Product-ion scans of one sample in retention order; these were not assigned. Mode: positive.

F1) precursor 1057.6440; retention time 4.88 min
504.3136 100
522.3253 53
505.3170 39
523.3275 20
464.2815 18
540.3302 18
506.3178 11
502.2956 10
558.3369 8
465.2836 7
500.3066 5
541.3372 5
503.3014 5
538.3121 4
379.2965 4
524.3275 4
482.3008 4
556.3345 4
544.2731 3
522.2044 3
559.3404 3
580.3238 3
501.3067 3
542.3455 3
602.3081 2
520.3157 2
466.2835 2
505.1964 2
380.2984 2
462.2744 2

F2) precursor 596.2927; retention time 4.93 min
596.2913 100
594.2780 47
578.2811 12
576.2580 8
579.2734 4
184.0749 4
577.2649 3
560.2830 3
577.2240 3
273.2278 3
109.1047 3
203.1797 2
594.1415 2
524.2068 2
524.3079 2
383.3251 2
558.2463 2
542.2631 2
413.1919 2
578.1702 2
521.2057 2
558.2861 2
141.0195 2
176.1529 2
580.2520 2
265.1720 2
147.0831 2
396.2865 1
470.2818 1
395.3006 1
559.2487 1
420.1350 1
518.2166 1
417.3480 1
133.1028 1
186.1407 1

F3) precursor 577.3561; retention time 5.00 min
577.3549 100
505.3337 59
506.3387 21
148.0030 13
524.2816 10
542.2876 5
526.2861 4
525.2859 3
184.0756 3
538.2499 3
560.2966 2
504.3154 2
242.0506 2
539.2648 2
161.1285 2
544.3044 2
543.2632 1
268.0592 1
505.1754 1
507.3248 1
521.2514 1

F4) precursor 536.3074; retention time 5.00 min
184.0735 100
104.1077 14
267.1765 12
518.3125 10
126.0201 8
249.1629 7
393.2762 6
209.1305 6
185.0777 6
173.0964 6
143.0873 5
125.0030 5
145.1017 5
159.1185 4
171.1170 4
197.1306 4
295.2032 4
157.1003 4
500.2870 3
195.1177 3
268.1763 3
183.1131 3
519.3250 3
277.1937 3
227.1450 3
239.1467 3
241.1580 3
155.0876 3
516.2710 3
199.1481 3
281.1917 3
185.1265 3
375.2654 3
184.0263 3
241.1952 3
148.0011 3

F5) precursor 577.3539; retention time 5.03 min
577.3546 100
505.3324 56
506.3354 16
148.0033 7
524.2771 7
542.2980 4
525.2896 3
184.0741 3
268.0635 3
507.3314 3
538.2507 2
526.3004 2
504.3130 2
560.3085 2
206.0540 2
526.2631 2
507.2798 2
104.1083 2
242.0444 1
337.1081 1
505.1647 1
387.1365 1
539.2547 1
505.2018 1
560.2763 1
562.3107 1

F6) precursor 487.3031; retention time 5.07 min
487.2986 100
184.0816 5
446.1713 5
150.0438 5
147.1171 4
159.1162 4
97.0629 4
253.1962 4
399.2632 4
175.1475 4
413.2982 4
213.1660 4
485.2877 4
372.1544 4
111.0799 4
437.0646 4
360.2738 4
127.0322 4
151.1147 4

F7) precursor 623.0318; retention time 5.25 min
540.0053 100
623.0306 98
477.9865 42
558.0189 33
475.9957 27
393.9683 26
455.9849 22
413.9735 17
541.0125 13
415.9695 12
331.9520 11
351.9626 9
457.9827 8
478.9969 6
333.9423 6
289.9342 6
287.9482 5
290.9194 5
125.9933 5
373.9698 5
539.8656 5
349.9608 5
353.9541 5
248.9799 5
559.0189 5
416.9596 4
269.9317 4
371.9630 4
476.9959 4
311.9431 4
329.9557 4
395.9646 4
204.9768 4

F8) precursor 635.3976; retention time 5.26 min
635.3955 100
563.3744 37
564.3777 14
457.3318 4
565.3887 3
289.1527 2
459.3443 2
564.3047 2
294.2777 2
312.2741 2
633.3630 1
199.0263 1
460.3380 1
385.2351 1
505.3391 1
149.1340 1
458.3237 1
387.1793 1
371.2321 1
443.2541 1
231.1448 1
120.0746 1
563.2314 1
180.1006 1
297.1974 1
184.0789 1
290.1515 1
413.2635 1
335.2157 1
283.2404 1
445.2433 1
301.2516 1
457.2314 1
557.2477 1
440.3082 1
633.2831 1

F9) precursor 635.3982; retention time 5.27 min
635.3972 100
563.3751 38
564.3802 12
457.3147 3
565.3804 2
126.0237 1
184.0720 1
563.2112 1
633.3475 1
133.1052 1
131.0674 1
564.2643 1

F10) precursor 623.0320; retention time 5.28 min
540.0074 100
623.0301 93
477.9897 40
558.0148 35
475.9991 28
393.9710 27
455.9879 20
413.9767 16
541.0090 16
415.9731 16
331.9523 14
351.9616 11
289.9440 10
457.9835 8
352.9424 7
287.9455 5
290.9270 5
269.9371 5
559.0223 5
329.9554 5
125.9901 4
309.9515 4
478.9959 4
373.9644 4
395.9730 4
291.9382 4
391.9774 4
248.9815 4
247.9333 4
353.9595 4
333.9420 3
557.9242 3

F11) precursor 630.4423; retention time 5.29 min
131.0702 100
103.0797 11
189.1087 10
175.1387 10
117.0916 9
132.0802 9
457.2583 8
453.2888 8
455.2910 7
563.3863 7
107.0907 7
413.2395 6
456.2966 6
157.1231 6
135.1186 6
149.1278 6
172.1013 6
554.2413 6
247.1537 6
457.3343 5
217.0234 5
135.0918 5
143.1076 5
95.0894 5
398.3134 5
202.1394 5
318.2590 5
231.1422 5
273.2158 5
260.1344 4
332.2632 4
555.1975 4
231.1717 4
630.4410 4
414.2804 4
551.3317 4

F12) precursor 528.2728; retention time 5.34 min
528.2751 100
471.3035 10
184.0639 9
109.1029 8
215.1747 6
126.0153 6
175.1499 6
367.2826 6
166.0571 6
147.1217 5
201.1240 5
493.3143 5
464.2968 5
163.1511 5
149.1356 4
218.1270 4
173.1282 4
259.2095 4
161.1369 4
95.0746 3
140.1296 3
257.1971 3
511.3458 3
349.2685 3
492.3186 3
261.2091 3
138.0605 3
121.1034 3
108.0088 3
145.0882 3
330.1843 3
331.1802 3
368.3040 3
508.3421 3
185.1439 3
243.2083 3

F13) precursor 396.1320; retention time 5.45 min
321.0986 100
322.1048 26
293.1035 23
295.1241 15
325.0964 13
294.1142 11
321.0333 8
187.1452 4
296.1363 4
184.0772 4
185.0757 4
297.1059 4
320.1383 3
147.1133 3
394.2533 3
215.0708 3
237.1408 3
135.1185 3
257.1524 3
126.0396 3
330.1643 3
255.0992 3
271.0268 3
168.1119 3
294.0792 3
294.8011 3
307.1353 3
205.0670 2
137.1384 2
139.1075 2
229.1557 2
296.0946 2

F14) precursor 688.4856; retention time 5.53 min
131.0688 100
621.4261 24
175.1366 17
413.2628 17
184.0753 14
103.0785 13
117.0823 12
511.3336 9
493.2889 9
133.0747 9
622.0280 8
309.2299 8
189.1068 8
320.7125 8
688.4911 7
251.1649 6
132.0697 6
305.1839 6
240.0663 6
457.2336 6
109.0995 6
171.1007 5
363.2345 5
441.2988 5

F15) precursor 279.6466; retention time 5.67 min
184.0743 100
240.0979 33
181.0266 26
124.9997 20
216.9803 17
190.9662 10
149.0086 9
185.0755 8
104.1092 8
167.0184 6
198.9616 5
246.9911 5
180.9907 5
257.1130 4
169.0580 4
228.9820 4
241.1077 4
254.9749 3
143.0091 3
216.9358 3
117.0754 3
150.0400 3
257.0905 3
258.0461 3
194.9564 3
105.0610 3
172.0319 3
225.0969 3
172.9501 3
240.0441 3
239.9720 3
104.0788 3
112.9922 3
166.9732 3
207.0516 2
202.9578 2

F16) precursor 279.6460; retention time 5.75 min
184.0736 100
216.9792 30
104.1082 21
228.9770 17
131.0004 16
149.0128 14
240.0989 13
124.9986 12
258.0378 11
167.0210 11
190.9606 10
185.0766 9
198.9669 7
112.9933 7
244.0250 6
172.9530 6
246.9870 6
181.0305 5
163.0140 4
169.0437 4
162.9445 3
180.9526 3
190.0422 3
192.9485 3
254.9958 3
95.0727 3
95.0889 3
107.0841 3
105.1150 2
210.9647 2
224.1079 2
150.0421 2

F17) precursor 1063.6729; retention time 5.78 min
184.0731 100
520.3380 88
544.3370 83
568.3382 39
496.3365 31
542.3208 30
104.1077 28
545.3431 25
521.3423 23
1063.6719 15
518.3206 14
566.3186 12
569.3419 12
483.2490 11
543.3251 9
497.3427 7
185.0755 7
507.2447 5
526.3292 5
459.2487 4
522.3403 4
484.2519 4
502.3197 4
567.3223 4
546.3475 3
1061.6448 3
105.1109 3
519.3116 3

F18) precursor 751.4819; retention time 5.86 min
751.4825 100
184.0738 64
518.3199 30
496.3396 29
459.2441 24
104.1095 19
679.4550 16
497.3407 14
519.3071 9
496.2999 9
680.4689 8
313.2684 8
478.3244 5
459.1618 5
460.2503 4
185.0795 4
680.4193 3
460.2270 3
478.2547 3
105.1129 3
335.2614 3
382.0233 3
518.1882 3
580.2922 3
208.0610 3
132.0748 3
131.0721 3
146.9816 3
106.0409 3
121.1052 3
715.4535 2
479.3484 2
575.9984 2
748.3512 2

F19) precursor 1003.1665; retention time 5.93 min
496.3383 100
518.3204 99
519.3310 28
104.1060 26
497.3419 25
519.2961 20
992.6747 19
991.6730 17
184.0699 15
496.2573 10
478.3343 8
498.3518 7
459.2437 7
522.3613 6
599.4405 5
544.3091 5
520.3226 5
993.7080 5
523.3514 4
461.2601 4
510.3470 3
478.3044 3
992.7467 3
482.3012 3
508.3313 3
185.0773 3
496.1862 3
546.3451 3
992.5803 3
991.5234 3
993.6360 3
521.3314 2

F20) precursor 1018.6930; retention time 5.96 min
184.0732 100
496.3369 58
522.3524 36
518.3187 33
104.1077 26
519.3257 26
497.3408 19
459.2496 16
520.3347 12
523.3605 10
460.2523 9
185.0738 5
1018.6989 4
544.3405 3
1014.6511 3
478.3289 3
498.3548 3
524.3578 3
461.2550 2
1015.6857 2
521.3440 2

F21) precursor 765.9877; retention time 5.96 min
518.3151 100
459.2460 35
104.1095 34
184.0710 32
519.3278 22
496.3313 13
460.2533 12
519.2780 9
518.2328 8
544.3259 6
520.3160 5
459.1576 5
518.1832 5
522.3314 4
497.3451 4
485.2560 4
515.3121 4
313.2636 3
104.0841 3
105.1104 3
185.0632 3
459.1170 3
521.3350 3
349.0605 2
138.0314 2
496.2518 2
361.2388 2
519.1707 2
112.0882 2
763.4266 2

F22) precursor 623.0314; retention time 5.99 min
540.0051 100
623.0350 96
477.9819 35
558.0167 32
393.9707 30
455.9845 26
475.9920 25
413.9703 16
541.0126 15
331.9528 14
289.9454 13
415.9701 13
351.9582 11
373.9610 8
269.9344 7
457.9828 6
184.0747 6
395.9600 6
349.9662 5
329.9561 5
477.9187 5
125.9912 5
478.9801 5
204.9726 5
416.9556 5
287.9403 5
245.9396 5
247.9328 5
394.9717 5
393.9144 4
477.0015 4
311.9472 4
309.9525 4
333.9400 4
559.0137 4
414.9652 4

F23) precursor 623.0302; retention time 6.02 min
623.0296 100
540.0068 90
477.9932 41
558.0204 30
455.9883 23
475.9941 21
393.9700 20
413.9801 17
415.9709 17
541.0053 13
331.9496 10
247.9331 8
478.9841 8
559.0198 7
287.9522 7
353.9486 7
184.0732 6
289.9444 6
290.9267 5
391.9728 5
351.9554 5
457.9825 5
349.9670 5
311.9472 4
373.9655 4
248.9822 4
245.9355 4
267.9409 4
395.9607 4
352.9369 4
539.8779 4
269.9412 4
414.9315 3
414.9741 3
333.9296 3
354.9457 3

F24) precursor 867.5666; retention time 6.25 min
867.5667 100
795.5527 6
184.0691 4
485.2643 3
104.1055 2
526.3026 2
452.2902 2
437.2958 2
797.5652 2
570.3080 2
453.3019 2
796.5507 1
459.2515 1
568.2969 1
795.4644 1
519.3188 1
546.3649 1
451.2513 1
518.3151 1
149.1504 1
349.2141 1
120.0853 1
155.0114 1
437.1902 1
370.2102 1
208.9501 1
300.0557 1
350.2185 1
449.2845 1

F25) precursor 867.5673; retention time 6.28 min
867.5671 100
487.2824 6
546.3491 6
184.0726 5
795.5560 3
547.3554 3
796.5382 2
341.2975 2
488.2833 2
146.9795 2
131.0718 1
576.2849 1
441.3427 1
544.3201 1
518.3281 1
461.2743 1
104.0998 1
570.3304 1
518.2933 1
148.0069 1
313.2649 1
548.3648 1
310.3193 1
453.2932 1
562.3272 1
796.4041 1
413.3210 1
511.2493 1
197.0750 1
221.1490 1
465.2253 1
530.2878 1
795.4042 1
834.1167 1
686.5221 1

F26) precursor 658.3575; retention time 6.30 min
341.3032 100
202.0711 99
220.0827 89
342.3092 22
184.0697 19
127.0628 13
146.9863 10
203.0741 9
294.0718 9
221.0851 9
122.0608 9
238.0938 8
343.3083 8
546.3460 7
166.0486 7
655.3973 6
140.0705 6
349.2321 5
335.1338 5
483.3777 4
560.3318 4
222.0890 4
240.1009 4
335.0986 4
379.2719 4
336.1286 4
282.0394 4
487.2833 3
158.0674 3
185.0658 3
477.2491 3
542.2921 3
484.3773 3
543.2936 3
318.0682 3
155.0491 3

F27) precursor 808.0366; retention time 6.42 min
546.3503 100
104.1068 30
487.2790 29
547.3520 27
488.2838 9
184.0729 6
548.3589 5
105.1110 2

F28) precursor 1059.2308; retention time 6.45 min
546.3530 100
524.3707 71
547.3547 31
104.1056 26
525.3616 19
1047.7168 16
1048.7513 13
487.2829 11
548.3550 11
184.0726 9
518.3269 4
525.3035 4
546.1849 3
1049.7396 3
627.4569 3
526.3721 3
524.2119 3
1049.7050 3
506.3542 3
524.1815 3
488.2627 2
1055.6783 2
507.3828 2
1050.7574 2
459.2585 2
548.2904 2
741.3857 2
547.2193 2
482.3316 2

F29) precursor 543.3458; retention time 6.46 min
487.2768 100
104.1076 26
488.2834 11
341.3022 11
146.9821 11
184.0734 3

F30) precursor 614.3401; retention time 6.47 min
487.2796 100
104.1071 26
146.9790 19
488.2805 18
546.3628 17
546.3362 16
184.0720 14
341.2991 9
547.3344 6
547.3703 6
465.2300 5
489.2871 5
487.1854 5
488.2224 4
488.1801 4
164.9947 4
342.2958 4
612.3235 4
317.2087 3
317.1077 3
487.1277 3
444.2518 3
149.1353 3
234.1602 3
286.2901 3
320.2308 3
169.0682 3
122.0781 3
264.2708 3
487.0948 3
322.1905 3
221.0332 3

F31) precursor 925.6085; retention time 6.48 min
925.6146 100
184.0743 15
546.3449 10
104.1072 9
921.9977 8
487.2741 8
524.3735 6
853.5872 6
547.3638 4
488.2873 4
547.3277 4
923.0299 4
854.6036 3
131.0636 3
921.8908 2
547.2823 2
487.1885 2
341.3113 1
337.2691 1
781.5862 1
789.9683 1
599.1770 1
175.1327 1
255.1048 1
459.2271 1
856.6480 1
460.2551 1
491.2203 1
575.4965 1
625.4627 1
184.0284 1

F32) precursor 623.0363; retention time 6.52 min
540.0054 100
623.0296 83
477.9864 47
184.0733 45
558.0168 28
393.9695 21
455.9794 20
475.9933 17
415.9709 16
331.9520 15
283.0160 13
413.9758 13
351.9612 12
541.0107 9
289.9420 7
478.9850 7
125.9930 5
540.9711 5
395.9708 5
457.9729 5
341.3011 4
391.9752 4
353.9530 4
292.9311 4
371.9706 4
270.9870 4
287.9498 4
373.9596 3
291.9444 3
394.9532 3
204.9611 3
333.9277 3
311.9448 3
411.9821 3
352.9420 3
309.9511 3

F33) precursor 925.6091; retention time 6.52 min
925.6108 100
922.0034 20
184.0694 19
104.1077 13
546.3492 11
487.2822 7
923.0236 5
853.5787 4
135.0034 3
592.2531 3
518.3148 3
487.2355 3
131.0633 3
337.2735 3
459.2400 3
572.3550 3
341.2257 3
117.0894 2
301.1485 2
549.2988 2
499.1656 2
548.3586 2
434.2308 2
922.9521 2
548.2616 2
254.2761 2
302.1528 2
524.3821 2
526.2551 2
854.5786 2
295.1032 2
593.3266 2

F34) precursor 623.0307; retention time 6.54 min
540.0074 100
623.0305 99
477.9888 37
558.0140 33
184.0747 26
393.9693 25
475.9933 24
455.9801 20
413.9735 19
331.9533 16
415.9705 14
283.0198 12
351.9608 11
541.0076 11
457.9812 9
289.9458 8
125.9934 8
291.9356 7
269.9318 7
292.9263 6
341.2899 6
371.9566 5
411.9778 5
373.9610 5
287.9427 5
395.9569 5
168.0053 5
329.9494 5
352.9309 5
391.9790 5
247.9306 5
333.9513 4
478.9890 4
311.9403 4
519.9953 4
353.9583 4

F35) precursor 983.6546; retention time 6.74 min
983.6500 100
184.0724 15
437.1941 6
235.1227 5
570.2739 4
146.9862 4
198.9672 4
782.5766 4

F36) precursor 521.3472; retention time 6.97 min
184.0725 100
104.1088 14
506.3611 3
459.2420 3
258.1142 3
185.0737 3
124.9928 2
104.0859 2
131.0699 2

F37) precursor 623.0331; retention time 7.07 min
540.0070 100
623.0321 96
477.9878 37
558.0217 29
393.9726 26
475.9937 24
415.9750 22
455.9854 20
413.9654 14
331.9547 11
351.9523 10
287.9499 10
184.0752 8
290.9264 8
541.0220 8
289.9417 7
204.9744 6
416.9560 6
311.9444 6
478.9744 6
274.9234 6
559.0209 5
247.9325 5
457.9673 5
329.9658 5
395.9609 5
168.0041 5
125.9955 5
354.9341 5
353.9416 4
248.9770 4
373.9634 4
540.9567 4
477.9029 4
333.9250 4
291.9366 4

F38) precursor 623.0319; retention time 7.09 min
540.0056 100
623.0323 90
477.9893 44
558.0158 37
393.9689 24
413.9794 21
475.9960 20
455.9866 19
331.9510 18
351.9613 15
415.9695 14
289.9408 12
541.0113 11
291.9368 9
290.9268 9
395.9655 7
269.9427 7
287.9409 6
184.0753 5
311.9475 5
333.9518 5
373.9724 5
457.9632 5
248.9818 5
212.9185 5
336.9474 5
557.9430 5
352.9369 4
416.9656 4
332.9353 4
288.9291 4
290.0056 4
411.9893 4
391.9675 4
245.9397 4
349.9520 4

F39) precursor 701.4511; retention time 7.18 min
373.2093 100
184.0734 37
374.2110 21
349.2109 18
301.1209 4
304.2589 3
350.1851 3
641.3874 2
349.1394 2
350.2187 2
355.2282 2
641.3568 2
479.3439 2
351.2118 2
642.4069 2

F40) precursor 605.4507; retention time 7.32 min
325.2128 100
326.2132 25
184.0683 15
267.2663 5
282.2672 4
109.0977 3
206.2188 3
140.0645 3
325.0938 3
160.0034 3
207.9724 3
103.0412 3
264.2791 3

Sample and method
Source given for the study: animalia
Acquired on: maXis
Preparation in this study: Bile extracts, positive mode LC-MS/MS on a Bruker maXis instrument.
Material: bile
Method: positive mode LC-MS/MS, maXis
Title: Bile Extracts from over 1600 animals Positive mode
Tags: Bile Acids, Animals, Bile Salts
